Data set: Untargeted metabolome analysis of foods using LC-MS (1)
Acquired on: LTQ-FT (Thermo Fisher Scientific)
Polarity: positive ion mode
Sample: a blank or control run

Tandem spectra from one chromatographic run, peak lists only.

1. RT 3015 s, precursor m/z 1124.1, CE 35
#MZ	abundance (%)
380.2	43
905.2	100

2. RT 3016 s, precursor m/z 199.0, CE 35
#MZ	abundance (%)
68.8	22
72.9	12
76.8	10
82.8	22
84.0	34
93.0	8
96.9	12
107.2	10
111.1	17
114.2	22
120.8	20
125.1	16
142.2	13
149.0	9
157.9	100
181.0	67

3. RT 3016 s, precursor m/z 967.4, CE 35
#MZ	abundance (%)
281.0	15
817.7	16
894.9	58
895.9	32
919.3	100

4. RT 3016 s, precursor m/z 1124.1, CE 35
#MZ	abundance (%)
677.9	22
1015.8	100
1105.8	47

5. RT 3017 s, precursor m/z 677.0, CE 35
#MZ	abundance (%)
233.3	26
594.7	24
627.5	61
630.8	100
664.3	93

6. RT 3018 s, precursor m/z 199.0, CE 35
#MZ	abundance (%)
69.1	23
82.9	20
83.8	18
95.1	8
96.9	11
107.1	5
110.1	5
111.9	6
113.9	15
115.4	6
120.1	11
121.0	36
122.0	6
128.7	10
135.3	8
141.1	11
156.1	47
158.0	100
163.1	28
170.9	27
181.0	44
182.2	14

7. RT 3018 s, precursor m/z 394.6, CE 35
#MZ	abundance (%)
167.1	11
197.3	52
301.3	27
306.2	23
333.0	23
352.7	30
358.5	100
367.7	14
375.4	79
376.1	34

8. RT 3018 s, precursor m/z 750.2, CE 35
#MZ	abundance (%)
274.3	23
322.4	23
586.5	13
587.5	54
657.1	13
746.9	100
750.5	36

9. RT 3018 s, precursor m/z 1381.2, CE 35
#MZ	abundance (%)
735.8	100

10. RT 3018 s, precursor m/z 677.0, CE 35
#MZ	abundance (%)
577.4	85
604.2	54
618.0	100
631.3	24
649.6	68

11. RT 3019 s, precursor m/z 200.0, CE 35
#MZ	abundance (%)
69.4	4
82.3	5
100.9	3
157.5	23
159.0	100
164.0	4

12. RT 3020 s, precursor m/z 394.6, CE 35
#MZ	abundance (%)
174.2	17
310.4	39
325.1	100
335.1	20
359.0	39

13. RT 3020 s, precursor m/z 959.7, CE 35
#MZ	abundance (%)
313.5	17
797.3	16
900.1	36
923.1	30
940.4	100
957.1	18
959.5	36

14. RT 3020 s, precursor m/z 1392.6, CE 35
#MZ	abundance (%)
842.5	13
852.3	43
1376.4	100

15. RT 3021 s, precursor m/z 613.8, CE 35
#MZ	abundance (%)
403.4	80
596.5	100

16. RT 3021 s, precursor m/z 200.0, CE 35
#MZ	abundance (%)
69.9	3
83.1	7
86.0	5
97.0	4
124.0	4
125.8	11
128.8	6
157.8	9
158.9	100
164.2	7
169.3	13
176.8	4
182.7	6
190.3	14

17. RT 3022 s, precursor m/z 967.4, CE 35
#MZ	abundance (%)
448.9	60
451.8	40
492.4	25
689.6	100
854.9	33
950.1	57

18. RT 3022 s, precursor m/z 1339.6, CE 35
#MZ	abundance (%)
527.5	42
1036.1	69
1223.0	100

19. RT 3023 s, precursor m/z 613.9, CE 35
#MZ	abundance (%)
358.4	96
555.1	37
577.8	44
596.1	100

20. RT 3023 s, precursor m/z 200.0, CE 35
#MZ	abundance (%)
92.9	5
95.1	4
97.9	5
143.2	2
159.0	100
178.9	5
182.0	3

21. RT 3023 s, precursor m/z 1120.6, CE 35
#MZ	abundance (%)
849.8	24
924.3	9
1084.7	100
1094.5	30

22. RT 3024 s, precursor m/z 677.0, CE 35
#MZ	abundance (%)
441.4	88
603.0	100
639.5	77

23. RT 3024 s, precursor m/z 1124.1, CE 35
#MZ	abundance (%)
396.2	78
1024.1	100

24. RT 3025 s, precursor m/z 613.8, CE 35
#MZ	abundance (%)
218.3	68
434.8	100

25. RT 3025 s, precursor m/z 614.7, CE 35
#MZ	abundance (%)
295.0	42
543.1	25
578.2	23
590.0	100
609.0	25

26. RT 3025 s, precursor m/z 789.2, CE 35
#MZ	abundance (%)
391.0	100
603.6	100
700.9	17
752.2	41

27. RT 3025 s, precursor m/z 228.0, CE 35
#MZ	abundance (%)
81.1	2
179.1	3
185.3	3
187.0	100
207.2	2
209.1	3
210.2	6

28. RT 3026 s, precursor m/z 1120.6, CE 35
#MZ	abundance (%)
969.8	41
1019.3	100
1064.2	20

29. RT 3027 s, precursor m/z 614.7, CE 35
#MZ	abundance (%)
506.8	46
577.3	37
598.9	100

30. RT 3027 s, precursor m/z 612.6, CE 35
#MZ	abundance (%)
402.2	43
576.4	29
584.0	100

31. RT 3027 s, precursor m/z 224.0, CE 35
#MZ	abundance (%)
125.8	8
142.2	3
153.0	8
178.2	5
182.9	100
200.8	9
206.5	33
207.3	10

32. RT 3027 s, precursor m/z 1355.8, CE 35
#MZ	abundance (%)
920.0	45
1138.8	100

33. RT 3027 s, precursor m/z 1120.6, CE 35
#MZ	abundance (%)
358.8	100

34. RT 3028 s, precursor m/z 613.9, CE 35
#MZ	abundance (%)
267.3	46
311.1	31
483.4	100

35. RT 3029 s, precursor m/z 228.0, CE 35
#MZ	abundance (%)
108.9	3
141.1	8
142.8	3
145.1	5
150.1	3
159.3	3
163.2	4
187.0	100
206.7	7
209.2	6
210.3	5
215.9	2

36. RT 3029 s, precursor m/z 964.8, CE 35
#MZ	abundance (%)
670.8	58
964.5	100

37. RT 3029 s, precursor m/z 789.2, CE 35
#MZ	abundance (%)
476.4	61
496.5	51
578.6	100
603.2	91
617.1	37
762.5	78

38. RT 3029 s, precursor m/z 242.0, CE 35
#MZ	abundance (%)
109.0	11
129.9	5
179.1	10
200.9	100
205.2	6
212.1	3
218.9	17
223.4	22
224.2	5
225.4	9

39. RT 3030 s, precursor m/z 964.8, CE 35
#MZ	abundance (%)
835.1	82
889.5	98
946.7	81
949.3	100

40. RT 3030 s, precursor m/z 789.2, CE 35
#MZ	abundance (%)
304.1	21
603.5	50
745.4	11
750.5	9
762.4	100
786.5	16

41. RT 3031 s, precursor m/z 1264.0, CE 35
#MZ	abundance (%)
1184.5	100

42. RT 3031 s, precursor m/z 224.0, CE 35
#MZ	abundance (%)
178.2	3
180.0	4
182.9	100
193.3	2
200.8	20
205.9	3
207.1	63

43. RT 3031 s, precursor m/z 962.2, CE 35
#MZ	abundance (%)
264.8	100
686.1	60
765.0	93
925.8	26

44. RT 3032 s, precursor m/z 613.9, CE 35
#MZ	abundance (%)
612.8	100

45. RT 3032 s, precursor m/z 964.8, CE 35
#MZ	abundance (%)
286.2	55
728.8	47
852.5	100

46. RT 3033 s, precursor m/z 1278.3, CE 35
#MZ	abundance (%)
805.0	19
1201.5	85
1233.7	100

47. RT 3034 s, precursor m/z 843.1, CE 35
#MZ	abundance (%)
457.0	10
811.9	100
825.2	11

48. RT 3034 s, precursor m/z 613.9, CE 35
#MZ	abundance (%)
483.8	100
595.9	61

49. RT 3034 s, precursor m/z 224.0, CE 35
#MZ	abundance (%)
164.0	2
178.0	4
182.9	100
200.9	9
207.0	23

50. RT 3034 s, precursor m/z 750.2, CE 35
#MZ	abundance (%)
459.7	67
568.8	100

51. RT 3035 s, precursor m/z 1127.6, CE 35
#MZ	abundance (%)
767.4	44
1072.6	38
1095.5	100
